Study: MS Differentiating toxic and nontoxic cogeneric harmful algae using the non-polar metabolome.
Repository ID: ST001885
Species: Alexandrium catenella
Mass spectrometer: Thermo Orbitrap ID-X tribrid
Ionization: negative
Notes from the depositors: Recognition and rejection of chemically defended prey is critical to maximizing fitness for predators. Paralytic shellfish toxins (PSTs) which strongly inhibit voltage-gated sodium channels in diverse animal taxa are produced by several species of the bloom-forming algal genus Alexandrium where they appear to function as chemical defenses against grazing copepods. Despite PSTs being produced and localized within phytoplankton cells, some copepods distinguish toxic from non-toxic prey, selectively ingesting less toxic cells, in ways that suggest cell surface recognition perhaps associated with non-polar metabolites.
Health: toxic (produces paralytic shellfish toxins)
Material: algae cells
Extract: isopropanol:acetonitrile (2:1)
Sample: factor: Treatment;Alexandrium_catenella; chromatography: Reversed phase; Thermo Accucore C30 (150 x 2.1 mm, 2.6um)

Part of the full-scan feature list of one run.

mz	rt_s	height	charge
820.494	154	9.6e4	-
895.551	154	5.6e5	1
941.556	154	4.1e5	1
836.590	154	2.8e5	1
497.422	154	2.7e5	1
1055.534	154	2.0e5	-
795.436	154	1.6e5	-
685.433	154	1.5e5	-
673.417	154	1.5e5	-
693.437	154	1.3e5	-
919.547	154	1.2e5	-
514.282	154	1.0e5	-
1009.543	154	1.0e5	-
743.412	154	9.5e4	-
990.506	155	3.9e5	1
761.467	155	3.7e5	1
889.584	155	3.3e5	1
675.424	155	3.2e5	1
641.380	155	3.0e5	1
705.458	155	2.3e5	-
839.564	155	2.1e5	1
653.381	155	1.8e5	-
843.488	155	1.7e5	-
964.928	155	1.6e5	-
681.458	155	1.5e5	-
970.510	155	1.5e5	-
911.585	155	1.4e5	-
684.451	155	1.4e5	-
982.217	155	1.3e5	-
671.328	155	1.3e5	1
1566.967	155	1.2e5	-
505.337	155	1.1e5	-
641.427	155	1.0e5	-
479.375	155	9.6e4	-
562.414	156	5.7e5	-
655.421	156	4.8e5	1
709.432	156	4.0e5	1
772.558	156	2.5e5	1
508.365	156	2.3e5	1
1091.579	156	2.1e5	1
685.407	156	1.6e5	1
701.427	156	1.5e5	-
721.453	156	1.4e5	-
575.418	156	1.3e5	-
537.454	156	1.1e5	-
779.438	156	1.0e5	-
425.306	156	9.9e4	-
881.510	156	4.0e5	1
927.498	156	2.6e5	1
829.532	156	2.4e5	-
767.451	156	2.4e5	1
574.414	156	2.0e5	-
473.307	156	1.9e5	-
739.418	156	1.6e5	-
1741.046	156	1.5e5	-
999.513	156	1.5e5	-
1325.655	156	1.4e5	-
1970.024	156	1.4e5	1
713.421	156	1.1e5	-
771.426	156	1.0e5	-
423.384	157	5.6e5	1
757.397	157	4.9e5	1
453.395	157	3.7e5	1
679.383	157	3.5e5	-
928.515	157	3.3e5	-
495.443	157	2.5e5	-
439.391	157	2.2e5	-
595.494	157	1.7e5	-
879.494	157	1.7e5	-
623.370	157	1.2e5	-
409.369	157	1.1e5	-
543.316	157	1.0e5	-
475.328	157	4.6e5	1
1162.920	157	3.9e5	1
573.355	157	2.2e5	-
683.428	157	2.2e5	1
1009.209	157	2.1e5	-
705.399	157	1.7e5	-
425.400	157	1.3e5	-
375.315	158	6.3e5	1
159.975	158	4.1e5	-
477.344	158	2.5e5	-
619.345	158	1.6e5	-
493.427	158	1.4e5	-
715.660	158	1.2e5	-
499.322	158	2.5e5	-
913.509	158	2.5e5	-
1859.043	158	2.3e5	-
664.479	158	2.2e5	-
563.417	158	1.9e5	-
600.430	158	1.9e5	-
729.178	158	1.3e5	-
685.489	158	1.3e5	-
1014.535	159	5.5e5	1
992.522	159	2.7e5	1
597.391	159	2.3e5	-
643.406	159	1.8e5	-
711.448	159	1.5e5	-
601.433	159	1.3e5	-
788.485	159	9.7e4	-
755.474	159	1.8e5	1
966.917	159	1.8e5	-
984.261	159	1.8e5	-
665.482	159	1.5e5	-
687.448	159	1.4e5	-
255.233	160	1.7e5	-
1185.769	160	1.5e5	-
914.513	160	1.3e5	-
585.400	160	1.2e5	-
721.420	160	3.6e5	1
902.549	160	2.7e5	1
761.467	160	2.5e5	-
770.542	160	1.3e5	-
681.401	160	1.1e5	-
465.305	161	3.7e5	1
173.435	161	3.2e5	-
930.516	161	2.6e5	1
769.466	161	1.8e5	-
1327.672	161	1.1e5	-
409.311	162	3.7e5	1
168.836	162	2.7e5	-
170.833	162	2.5e5	-
653.427	162	1.6e5	-
172.830	162	1.5e5	-
814.483	162	1.5e5	-
1975.054	162	1.1e5	-
1815.006	162	1.1e5	-
869.575	162	9.8e4	-
1017.472	162	3.5e5	1
936.606	162	3.0e5	-
1045.527	162	2.7e5	1
281.249	162	2.7e5	-
231.932	162	2.4e5	-
643.396	162	1.8e5	-
508.233	162	1.8e5	2
869.506	162	1.6e5	-
879.560	162	1.0e5	-
838.605	163	4.2e5	1
511.311	163	3.1e5	1
1212.916	163	2.4e5	-
920.611	163	2.3e5	1
792.527	163	2.2e5	1
736.405	163	1.8e5	-
774.516	163	1.5e5	-
627.401	163	1.5e5	-
898.554	163	1.3e5	-
156.066	163	1.1e5	-
837.548	163	5.3e5	1
522.381	163	4.1e5	1
836.532	163	3.6e5	-
623.393	163	3.6e5	-
457.298	163	3.1e5	1
481.354	163	2.9e5	-
823.533	163	2.5e5	1
1303.671	163	2.5e5	1
669.458	163	2.4e5	-
719.453	163	2.3e5	1
774.574	163	2.2e5	1
431.299	163	2.1e5	-
467.411	163	1.9e5	-
827.423	163	1.6e5	-
734.414	163	1.5e5	-
676.464	163	1.4e5	-
998.539	163	1.4e5	1
725.440	163	1.3e5	-
433.333	164	5.5e5	-
159.975	164	4.9e5	-
283.265	164	4.3e5	-
809.449	164	3.9e5	1
668.511	164	2.8e5	-
441.195	164	2.8e5	-
836.509	164	2.8e5	-
1295.822	164	2.8e5	-
649.408	164	2.7e5	-
729.433	164	2.2e5	1
156.981	164	2.1e5	-
839.520	164	2.0e5	-
1165.617	164	2.0e5	1
635.416	164	2.0e5	-
488.339	164	2.0e5	-
937.610	164	1.8e5	-
689.466	164	1.5e5	-
775.477	164	1.4e5	-
908.647	164	1.4e5	-
437.400	164	1.3e5	-
746.413	164	1.2e5	-
854.563	164	9.8e4	-
1741.999	164	4.7e5	1
732.434	164	3.4e5	1
443.368	164	2.6e5	-
858.574	164	2.5e5	1
1023.224	164	1.8e5	-
715.418	164	1.8e5	-
551.469	164	1.7e5	-
738.457	164	1.5e5	-
727.417	164	1.5e5	-
757.466	164	1.4e5	-
731.474	164	1.4e5	-
439.416	164	9.6e4	-
1107.736	165	6.2e5	1
1131.754	165	5.9e5	1
637.385	165	4.0e5	1
785.452	165	3.2e5	-
745.513	165	1.6e5	-
675.432	165	1.5e5	-
509.369	165	1.0e5	-
822.537	165	9.6e4	-
1531.926	165	6.0e5	1
1643.052	165	1.5e5	-
1645.918	165	1.4e5	-
1567.903	165	1.2e5	-
1173.762	166	5.9e5	1
697.407	166	4.8e5	1
173.435	166	4.6e5	-
818.083	166	3.9e5	-
804.925	166	3.8e5	-
866.470	166	2.0e5	-
805.915	166	1.9e5	-
819.097	166	1.8e5	-
955.540	166	1.8e5	-
821.553	166	1.2e5	-
991.520	167	2.5e5	-
765.448	167	2.5e5	-
202.993	167	2.1e5	-
1569.905	167	1.1e5	-
509.277	167	3.5e5	-
683.427	167	3.0e5	1
858.509	167	2.8e5	-
1722.010	167	2.6e5	1
857.506	167	2.5e5	-
798.911	167	2.1e5	-
839.459	167	2.0e5	-
923.447	167	1.8e5	-
786.455	167	1.6e5	-
908.480	167	1.3e5	-
825.339	167	9.9e4	-
682.526	168	4.8e5	1
623.453	168	4.3e5	1
457.401	168	2.7e5	-
273.187	168	2.5e5	-
1365.977	168	2.3e5	-
799.893	168	1.4e5	-
896.611	168	6.3e5	1
666.495	168	3.3e5	-
1465.970	168	2.8e5	-
913.584	168	2.7e5	-
737.464	168	1.9e5	1
800.533	168	1.4e5	-
1000.674	169	2.3e5	-
869.564	169	1.9e5	-
1069.536	169	1.9e5	-
924.585	169	1.1e5	-
293.176	169	1.0e5	-
341.004	169	9.6e4	-
861.593	169	4.5e5	1
523.474	169	3.1e5	-
715.418	169	3.1e5	-
541.412	169	2.9e5	-
683.474	169	2.5e5	-
915.600	169	2.1e5	-
642.458	169	1.8e5	-
847.521	169	1.7e5	1
855.595	169	1.4e5	-
695.391	169	1.3e5	-
744.527	170	2.9e5	-
645.422	170	2.8e5	-
904.579	170	1.8e5	-
1694.003	170	1.4e5	1
637.432	170	1.3e5	-
383.353	170	1.3e5	-
1161.590	170	3.0e5	1
634.472	170	2.8e5	1
1821.117	170	1.4e5	-
995.533	171	3.4e5	-
586.384	172	2.8e5	-
727.454	172	2.7e5	-
767.474	172	2.0e5	-
690.371	172	1.8e5	-
1012.672	172	1.2e5	-
1582.965	172	5.7e5	-
830.470	172	3.1e5	-
1726.042	172	3.0e5	1
723.436	172	2.3e5	-
594.550	172	2.1e5	-
598.407	172	1.6e5	-
1020.554	172	1.4e5	-
173.435	173	4.9e5	-
841.511	173	4.0e5	-
861.483	173	2.9e5	1
459.327	173	2.3e5	-
957.539	173	1.6e5	1
655.388	173	5.4e5	1
1015.564	173	4.7e5	1
443.248	173	4.6e5	-
1225.960	173	3.2e5	-
732.527	173	2.2e5	-
582.642	173	1.6e5	-
1850.882	173	1.5e5	-
460.331	173	1.2e5	-
1248.905	174	5.9e5	1
1272.867	174	4.6e5	1
580.339	174	4.4e5	1
173.436	174	4.0e5	-
1583.970	174	3.3e5	-
996.537	174	2.9e5	-
761.488	174	2.7e5	1
1037.240	174	2.0e5	-
521.459	174	1.2e5	-
928.460	174	6.3e5	1
911.499	174	5.9e5	1
1117.543	174	3.0e5	1
505.333	174	1.7e5	-
842.515	174	1.5e5	-
197.808	175	5.6e5	-
1072.556	175	5.2e5	1
950.601	175	4.9e5	1
637.386	175	4.7e5	1
763.479	175	3.8e5	1
462.359	175	3.2e5	-
868.514	175	2.4e5	1
739.479	175	2.3e5	1
803.197	175	2.2e5	1
658.433	175	1.9e5	-
539.470	175	1.8e5	-
725.440	175	1.6e5	-
327.233	175	1.1e5	-
1530.938	175	1.1e5	-
639.448	175	4.5e5	1
195.811	175	4.5e5	-
1720.019	175	4.0e5	1
487.395	175	3.8e5	-
906.595	175	3.3e5	1
811.489	175	3.0e5	1
199.805	175	2.9e5	-
924.642	175	2.2e5	-
927.533	175	2.2e5	1
663.448	175	1.9e5	-
747.485	175	1.8e5	-
170.833	175	1.7e5	-
999.536	176	1.9e5	1
231.932	176	1.1e5	-
616.461	176	5.6e5	1
772.491	176	2.2e5	1
299.099	176	2.1e5	-
1062.926	176	1.4e5	-
487.020	176	1.0e5	-
355.019	176	1.0e5	-
1312.910	176	9.6e4	-
874.569	176	9.6e4	-
975.533	177	5.1e5	-
355.285	177	5.1e5	1
711.423	177	4.1e5	1
527.353	177	2.8e5	1
829.439	177	2.4e5	-
1099.567	177	2.0e5	1
770.542	177	2.0e5	1
159.975	177	1.9e5	-
965.632	177	1.8e5	1
897.504	177	1.4e5	-
678.495	177	1.2e5	-
960.570	177	1.2e5	-
1262.914	177	1.2e5	-
913.561	177	1.0e5	-
226.995	177	1.0e5	-
453.359	177	9.7e4	-
194.989	177	9.5e4	-
451.416	177	9.4e4	-
465.432	178	5.3e5	1
403.346	178	4.9e5	-
764.532	178	3.7e5	1
781.752	178	3.2e5	1
670.482	178	1.5e5	-
895.591	178	1.4e5	1
405.343	178	1.1e5	-
748.498	178	1.1e5	-
894.551	178	1.1e5	-
771.723	178	1.0e5	-
505.011	178	1.0e5	-
1002.690	178	9.5e4	-
853.579	178	4.2e5	1
850.568	178	3.6e5	1
1255.670	178	3.2e5	1
680.511	178	2.8e5	1
481.363	178	1.8e5	-
926.600	178	1.5e5	1
827.496	178	1.5e5	1
677.434	178	1.4e5	-
341.004	178	1.3e5	-
523.474	178	1.2e5	-
667.479	178	1.2e5	-
1384.943	178	1.1e5	-
437.023	178	9.9e4	-
778.457	178	9.4e4	-
664.479	179	5.7e5	1
867.493	179	3.4e5	1
495.443	179	3.3e5	1
769.465	179	2.6e5	1
696.506	179	2.5e5	1
537.490	179	1.5e5	-
667.396	179	1.3e5	-
